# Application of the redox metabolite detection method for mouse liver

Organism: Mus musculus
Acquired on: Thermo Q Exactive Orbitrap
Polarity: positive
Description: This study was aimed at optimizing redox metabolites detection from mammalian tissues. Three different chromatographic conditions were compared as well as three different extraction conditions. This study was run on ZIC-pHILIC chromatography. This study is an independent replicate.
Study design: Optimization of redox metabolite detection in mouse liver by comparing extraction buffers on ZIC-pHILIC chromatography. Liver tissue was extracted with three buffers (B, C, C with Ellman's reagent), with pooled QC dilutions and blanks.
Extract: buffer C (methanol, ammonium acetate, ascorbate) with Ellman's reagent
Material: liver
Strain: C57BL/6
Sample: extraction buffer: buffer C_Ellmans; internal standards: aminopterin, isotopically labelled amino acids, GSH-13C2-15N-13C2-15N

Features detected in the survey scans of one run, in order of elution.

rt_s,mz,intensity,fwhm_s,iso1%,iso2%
7,74.114,2.3e5,17,-,-
8,75.102,1.3e5,6,-,-
8,417.040,3.5e4,9,-,-
8,665.465,2.9e4,12,-,-
10,162.907,3.3e4,11,-,-
11,445.120,3.2e4,17,-,-
13,516.389,3.3e4,14,-,-
14,75.102,1.0e5,6,-,-
14,74.102,1.0e5,6,-,-
14,274.910,4.8e4,92,-,-
14,193.002,4.0e4,66,-,-
14,449.294,3.8e4,11,-,-
14,191.128,3.3e4,14,-,-
14,338.342,2.9e4,12,-,-
16,156.991,3.9e4,47,-,-
17,206.067,4.3e4,87,-,-
17,155.118,3.4e4,45,-,-
17,126.091,2.5e4,20,-,-
19,169.122,3.7e4,15,-,-
19,279.180,3.2e4,20,-,-
19,196.126,2.4e4,6,-,-
20,934.873,3.3e4,12,-,-
20,378.261,3.2e4,35,-,-
20,188.130,3.1e4,21,-,-
20,364.136,2.5e4,15,-,-
22,75.103,9.6e4,21,-,-
22,122.060,2.8e4,8,-,-
22,291.253,2.6e4,14,-,-
23,143.107,4.3e4,23,-,-
23,172.097,3.3e4,35,-,-
23,561.414,2.9e4,12,-,-
23,434.311,2.7e4,12,-,-
25,577.413,4.3e4,96,-,-
25,168.123,3.6e4,80,-,-
25,220.199,3.0e4,29,-,-
25,220.178,2.9e4,9,-,-
26,410.186,4.2e4,84,-,-
26,422.338,3.0e4,21,-,-
26,417.040,2.9e4,9,-,-
26,294.264,2.8e4,27,-,-
26,289.274,2.7e4,20,-,-
26,371.163,2.7e4,27,-,-
28,151.112,4.6e4,84,-,-
28,181.122,3.9e4,9,-,-
28,251.047,3.6e4,86,-,-
28,200.201,3.0e4,8,-,-
29,127.075,2.8e4,33,-,-
29,109.101,2.5e4,14,-,-
31,405.300,3.0e4,15,-,-
31,432.238,2.7e4,27,-,-
31,229.086,2.6e4,26,-,-
32,300.169,3.6e4,30,-,-
32,665.466,2.9e4,17,-,-
32,139.075,2.6e4,15,-,-
34,713.647,3.1e4,18,-,-
34,179.153,2.7e4,18,-,-
36,892.830,4.7e4,30,-,-
36,118.086,4.0e4,71,-,-
36,138.091,4.0e4,36,-,-
36,121.040,3.6e4,11,-,-
36,958.876,3.4e4,12,-,-
36,273.253,3.3e4,24,-,-
36,392.373,3.0e4,15,-,-
36,522.281,2.8e4,20,-,-
36,81.045,2.6e4,20,-,-
36,737.545,2.5e4,14,-,-
36,123.080,2.5e4,20,-,-
37,158.190,4.5e4,81,-,-
37,847.755,3.3e4,74,-,-
37,74.105,3.2e4,18,-,-
37,183.102,3.0e4,12,-,-
37,898.782,2.9e4,17,-,-
37,177.157,2.8e4,17,-,-
37,236.113,2.5e4,12,-,-
39,186.149,3.3e4,71,-,-
39,357.282,3.2e4,23,-,-
40,337.296,4.5e4,65,-,-
40,891.818,3.2e4,14,-,-
40,118.068,3.0e4,35,-,-
40,96.044,2.7e4,9,-,-
40,172.141,2.6e4,23,-,-
40,278.269,2.2e4,17,-,-
42,142.086,2.5e4,21,-,-
43,189.149,2.7e4,12,-,-
45,540.447,3.2e4,20,-,-
46,145.142,3.4e4,9,-,-
46,87.044,2.6e4,14,-,-
48,305.171,3.5e4,33,-,-
48,160.181,3.5e4,36,-,-
48,612.182,3.0e4,30,-,-
48,122.060,2.8e4,20,-,-
48,793.709,2.7e4,24,-,-
48,376.060,2.5e4,11,-,-
48,312.228,2.3e4,18,-,-
49,289.273,3.4e4,17,-,-
49,287.221,2.9e4,57,-,-
49,284.206,2.8e4,14,-,-
51,400.305,4.5e4,87,-,-
51,173.119,3.8e4,74,-,-
51,404.236,2.7e4,12,-,-
51,131.118,2.6e4,9,-,-
52,126.091,3.0e4,24,-,-
52,220.178,2.8e4,59,-,-
52,157.122,2.5e4,20,-,-
54,143.107,2.7e4,45,-,-
54,109.101,2.6e4,47,-,-
54,340.268,2.4e4,15,-,-
54,741.678,2.4e4,8,-,-
55,188.130,2.8e4,12,-,-
55,130.154,2.5e4,14,-,-
55,224.185,2.5e4,12,-,-
57,160.901,2.9e4,27,-,-
57,958.877,2.8e4,12,-,-
58,197.154,2.8e4,33,-,-
60,710.628,3.7e4,48,-,-
60,860.768,2.8e4,27,-,-
60,362.210,2.7e4,36,-,-
60,891.818,2.6e4,9,-,-
60,473.377,2.4e4,9,-,-
61,177.157,3.5e4,12,-,-
61,291.253,3.2e4,68,-,-
61,405.300,3.2e4,14,-,-
61,300.169,3.1e4,14,-,-
61,191.128,2.7e4,41,-,-
63,75.103,6.1e4,15,-,-
63,417.377,3.9e4,30,-,-
63,369.351,3.3e4,41,-,-
63,767.693,3.1e4,6,-,-
63,332.999,3.0e4,18,-,-
63,322.910,2.9e4,18,-,-
63,235.180,2.9e4,39,-,-
63,160.181,2.8e4,9,-,-
63,195.186,2.6e4,17,-,-
63,638.571,2.6e4,21,-,-
64,480.234,4.0e4,74,-,-
64,149.060,3.7e4,71,-,-
64,898.783,3.7e4,21,-,-
64,88.112,3.5e4,23,-,-
64,934.874,3.5e4,72,-,-
64,225.196,3.3e4,66,-,-
64,521.439,3.3e4,18,-,-
64,758.220,3.2e4,23,-,-
64,450.369,3.1e4,23,-,-
64,184.920,3.1e4,9,-,-
64,249.206,2.9e4,17,-,-
64,189.148,2.9e4,14,-,-
64,478.389,2.4e4,14,-,-
64,527.435,2.4e4,15,-,-
66,357.283,3.5e4,33,-,-
67,125.096,2.8e4,68,-,-
67,116.071,2.3e4,29,-,-
69,128.143,2.7e4,21,-,-
69,238.180,2.5e4,9,-,-
70,172.097,3.6e4,45,-,-
70,926.814,3.6e4,87,-,-
70,74.060,3.6e4,50,-,-
70,278.269,3.0e4,23,-,-
70,284.206,2.7e4,9,-,-
70,247.227,2.6e4,18,-,-
70,432.387,2.5e4,8,-,-
72,234.918,8.6e4,86,-,-
72,580.322,6.0e4,80,-,-
72,273.254,3.1e4,33,-,-
72,89.107,3.0e4,17,-,-
72,411.179,2.9e4,71,-,-
72,179.997,2.9e4,20,-,-
73,472.363,2.8e4,11,-,-
73,522.281,2.6e4,18,-,-
75,211.169,3.2e4,36,-,-
75,626.534,2.8e4,6,-,-
75,154.086,2.4e4,11,-,-
76,138.091,3.2e4,33,-,-
76,103.956,2.3e4,26,-,-
76,123.080,2.2e4,12,-,-
78,332.005,2.3e4,8,-,-
79,186.185,4.2e4,92,-,-
79,164.067,3.5e4,33,-,-
79,275.258,3.0e4,15,-,-
79,139.075,2.6e4,18,-,-
79,392.168,2.5e4,9,-,-
79,91.054,2.4e4,8,-,-
81,370.432,3.9e4,35,-,-
81,87.044,2.7e4,9,-,-
81,319.284,2.2e4,18,-,-
82,289.274,3.0e4,26,-,-
84,81.045,2.8e4,20,-,-
84,898.783,2.5e4,12,-,-
84,317.149,2.4e4,11,-,-
84,296.243,2.3e4,20,-,-
85,277.237,2.6e4,20,-,-
85,294.264,2.2e4,11,-,-
87,616.478,4.9e4,87,-,-
87,417.040,3.9e4,32,67,-
87,892.829,3.7e4,23,-,-
87,356.222,3.1e4,32,-,-
87,432.388,3.0e4,14,-,-
87,127.112,2.4e4,14,-,-
87,183.102,2.2e4,18,-,-
88,180.159,3.0e4,51,-,-
88,155.118,2.8e4,26,-,-
